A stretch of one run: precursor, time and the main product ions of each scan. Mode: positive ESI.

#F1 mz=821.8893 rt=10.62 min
821.887	100
803.234	45
820.235	43
802.902	37
819.902	32
87.043	22
803.566	17
817.659	14
803.651	12
533.331	12
793.525	11
534.328	11
686.460	11
804.562	11
804.202	10
563.416	10
706.155	10
819.283	10
819.586	10
337.101	10
768.432	10
786.521	9

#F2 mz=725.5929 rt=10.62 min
725.593	100
685.436	84
686.438	37
706.488	31
706.145	29
706.821	23
722.521	11
723.593	11
87.044	9
723.505	9
723.735	9
707.146	8
723.832	8
687.436	7
723.439	7
721.499	7
686.379	5
675.445	5
723.161	4
707.485	4
722.267	4
661.115	4

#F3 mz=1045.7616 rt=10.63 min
1045.747	100
87.043	27
1044.238	26
737.498	25
563.376	16
853.582	15
795.535	14
969.675	13
679.459	12
796.542	11
912.643	11
911.627	9
621.414	9
117.091	7
1042.744	7
1042.259	7
1037.205	7
177.118	6
175.134	6
564.379	6
622.432	6
677.446	6

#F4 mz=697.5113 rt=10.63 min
117.089	100
438.288	93
447.295	89
175.133	88
621.423	75
505.334	67
467.310	65
351.723	64
389.252	62
525.355	60
679.465	56
695.734	53
559.515	53
670.478	49
496.338	47
305.879	46
695.467	46
409.277	45
101.096	43
380.245	43
695.968	43
118.094	41

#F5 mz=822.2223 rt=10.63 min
822.222	100
803.217	60
819.904	46
820.570	44
820.238	43
802.896	33
87.041	22
819.277	19
818.587	18
803.564	17
806.875	13
818.239	13
819.843	11
157.120	11
203.130	11
685.338	10
803.919	10
533.330	9
752.832	9
803.531	9
81.031	9
515.370	9

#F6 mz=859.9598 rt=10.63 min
857.672	100
802.893	34
525.352	23
554.874	22
99.080	21
853.593	20
438.295	19
679.457	17
641.433	17
87.042	17
117.089	17
737.497	16
795.553	15
728.500	15
506.349	15
621.428	15
857.563	15
803.223	14
409.764	14
796.548	14
175.130	14
467.306	14

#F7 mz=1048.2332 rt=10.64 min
1048.233	100
1045.753	16
1045.253	11
1046.708	10
1046.257	8
1044.735	2
795.542	2
447.291	2
737.507	2
853.593	2
679.473	1
1044.223	1
331.217	1
621.422	1
738.507	1
1045.650	1
911.612	1
389.250	1
969.681	1
87.043	1
1045.033	1
1046.359	1

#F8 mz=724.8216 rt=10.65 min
685.435	100
706.491	57
724.821	57
686.440	39
706.150	32
706.814	21
723.160	19
687.443	16
87.041	15
721.497	14
722.490	11
387.230	7
229.136	7
621.429	6
710.488	6
611.909	5
272.165	5
365.130	5
707.165	5
719.434	5
721.648	5
661.500	5

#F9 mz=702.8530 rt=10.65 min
365.136	100
679.460	87
117.090	85
305.872	76
699.482	72
621.417	71
447.293	71
267.177	67
99.079	62
409.268	62
438.291	56
325.217	55
244.164	55
505.340	54
389.256	52
286.865	51
563.381	49
680.465	48
496.331	48
467.314	45
583.394	40
186.123	40

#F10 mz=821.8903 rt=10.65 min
821.889	100
820.234	41
819.902	27
803.220	24
87.046	20
803.558	20
802.880	17
818.919	17
337.099	14
819.604	9
818.422	8
200.125	8
820.126	8
117.086	7
706.832	7
818.235	7
791.907	7
685.422	6
353.891	6
412.278	6
757.529	6
816.606	6

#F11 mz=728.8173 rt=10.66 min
685.436	100
725.590	88
725.491	70
706.482	56
706.152	55
725.157	49
726.598	45
686.436	44
706.818	41
725.828	34
726.158	30
707.155	20
724.818	11
687.438	11
726.501	10
707.474	7
157.106	5
705.958	5
725.692	4
706.707	4
273.143	4
337.109	4

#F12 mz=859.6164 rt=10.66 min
859.614	100
857.674	97
795.545	39
803.225	37
802.896	34
803.557	33
117.090	23
803.899	23
233.175	22
525.357	22
383.265	21
554.372	21
467.311	20
496.832	20
496.324	20
857.964	20
583.400	19
583.895	18
853.574	18
706.491	16
854.610	16
641.419	16

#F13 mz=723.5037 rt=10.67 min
685.439	100
686.435	34
721.501	22
706.149	16
337.104	13
720.618	10
87.043	10
706.480	9
115.075	8
117.086	7
81.027	7
720.219	7
342.222	7
720.985	7
721.597	7
720.498	6
720.003	6
315.872	6
553.368	6
661.796	6
267.183	5
365.139	5

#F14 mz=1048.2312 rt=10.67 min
1048.233	100
1045.763	10
1045.262	9
1046.263	7
1046.701	5
737.508	4
679.461	4
853.579	3
795.541	3
117.090	2
1045.640	2
563.378	2
970.668	2
911.629	2
175.132	1
87.045	1
854.621	1
969.672	1
621.417	1
1044.731	1
1046.396	1
337.108	1

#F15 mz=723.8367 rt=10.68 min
685.435	100
686.442	39
706.480	20
706.148	19
723.826	19
721.522	17
87.043	15
283.264	13
721.846	11
720.644	11
721.640	10
663.461	9
215.157	8
387.239	7
720.495	7
233.173	6
707.180	6
117.092	6
337.097	6
720.812	6
389.255	6
720.992	5

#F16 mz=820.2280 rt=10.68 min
816.562	100
816.067	60
818.585	52
820.237	44
87.043	40
817.067	33
706.821	29
818.079	28
802.885	27
399.306	25
817.210	23
803.212	21
803.544	20
817.647	20
817.454	19
200.124	19
255.156	18
818.630	18
447.290	16
817.601	16
334.876	16
619.405	16

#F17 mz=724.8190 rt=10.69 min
724.820	100
685.437	66
723.168	32
706.485	28
706.147	27
686.440	25
721.491	10
117.089	9
706.817	9
87.041	8
81.033	7
722.508	5
99.079	5
722.165	5
663.453	5
200.118	5
687.457	5
244.165	5
720.503	4
721.641	4
305.871	4
291.217	4

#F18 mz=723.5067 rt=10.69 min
685.440	100
723.504	35
87.043	32
686.443	30
283.266	20
721.512	17
258.161	16
706.489	14
284.266	11
719.996	10
720.642	9
663.462	8
145.086	8
679.459	8
706.117	8
720.493	8
229.144	8
337.105	7
496.848	7
687.445	7
117.091	7
363.248	7

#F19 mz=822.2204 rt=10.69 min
822.220	100
820.574	35
820.238	35
87.042	28
802.895	28
803.565	27
820.053	16
803.224	14
819.901	11
803.895	11
786.017	10
819.813	10
233.176	10
405.271	9
819.287	9
81.028	8
815.970	8
421.304	8
157.137	8
818.903	7
819.233	7
818.613	7

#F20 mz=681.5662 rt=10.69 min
365.135	100
337.104	45
366.139	30
681.564	14
338.108	6
678.403	5
663.452	4
679.448	4
495.267	3
367.154	3
551.319	2
525.872	2
365.076	2
439.213	2
339.111	2
664.461	2
607.388	2
117.089	2
266.147	2
618.366	2
327.081	1
126.105	1

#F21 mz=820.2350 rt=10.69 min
820.231	100
816.567	99
816.071	84
803.200	55
818.595	54
87.043	47
818.251	44
817.649	43
802.893	34
815.562	32
817.092	29
706.812	28
803.555	28
117.089	28
354.245	26
597.897	25
612.919	24
438.306	22
713.500	22
353.911	21
685.437	21
817.504	21

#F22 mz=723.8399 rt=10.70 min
685.438	100
723.834	37
721.506	33
87.043	29
686.435	28
706.153	20
706.482	20
706.820	11
283.262	11
247.833	11
687.458	11
81.028	11
721.846	9
720.624	9
117.088	9
337.106	8
186.126	8
99.077	8
720.452	7
721.433	7
721.638	7
233.176	7

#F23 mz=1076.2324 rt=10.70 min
1076.229	100
1074.268	19
1073.239	17
1073.752	17
87.043	16
1047.719	11
1048.220	10
337.102	7
1074.497	7
1053.210	7
229.142	6
115.075	5
1049.239	5
145.091	4
157.119	4
973.670	4
203.130	3
417.234	3
554.348	3
949.393	3
1053.741	3
1074.092	3

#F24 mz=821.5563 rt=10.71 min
821.554	100
819.902	31
803.549	24
802.880	22
87.042	15
803.218	12
819.526	11
706.168	11
818.592	9
684.463	9
804.217	8
365.933	8
707.155	8
818.641	8
819.106	8
476.294	8
765.507	7
819.617	7
189.011	7
296.184	7
817.569	7
635.764	7

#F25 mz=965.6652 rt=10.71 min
965.656	100
961.164	33
963.178	32
963.696	24
961.676	15
962.632	14
943.150	12
694.550	11
964.160	11
962.161	11
655.445	10
309.154	9
706.495	9
641.377	9
803.565	9
264.147	8
90.979	8
759.531	8
861.293	8
917.316	8
157.111	7
344.900	7

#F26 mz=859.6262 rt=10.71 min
802.882	100
737.503	92
563.379	72
175.134	68
525.353	68
496.833	61
853.602	61
438.791	61
447.296	60
641.443	59
679.456	59
803.237	57
438.285	53
795.541	53
186.121	51
554.377	50
505.342	49
117.090	48
409.269	47
496.340	44
157.100	37
612.922	36

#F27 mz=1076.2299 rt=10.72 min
1076.232	100
1074.250	22
1073.243	16
1073.766	16
87.043	13
1048.738	6
1048.252	5
1073.624	4
1047.719	4
1053.214	4
1024.726	3
1052.716	3
559.529	3
371.131	3
1049.212	3
1072.714	3
226.956	3
487.328	3
938.653	3
1073.130	3
1074.519	3
1001.705	3

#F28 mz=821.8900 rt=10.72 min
821.891	100
820.239	34
803.218	23
818.592	19
99.079	14
819.897	13
818.242	11
200.124	11
818.931	10
802.891	10
87.043	8
803.576	8
706.486	7
762.350	7
818.077	7
819.269	7
685.403	6
157.124	6
81.025	6
736.480	6
819.760	6
582.498	5

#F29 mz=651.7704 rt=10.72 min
337.105	100
338.106	17
648.445	5
651.761	4
648.777	3
649.413	3
226.952	2
648.095	2
649.113	2
309.235	2
458.297	2
650.054	1
339.108	1
365.141	1
409.289	1
337.007	1
338.064	1
648.392	1
264.271	1
278.934	1

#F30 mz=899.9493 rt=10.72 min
899.960	100
898.304	28
897.964	27
559.516	21
525.351	14
679.461	11
583.394	11
897.741	11
641.935	10
895.655	9
99.082	8
438.292	8
530.724	8
588.542	8
897.682	8
226.953	8
587.554	8
184.893	7
365.137	7
560.503	7
117.093	7
261.707	7

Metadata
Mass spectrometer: maXis
Sample: run type: blank
Data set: Danone fermentation study
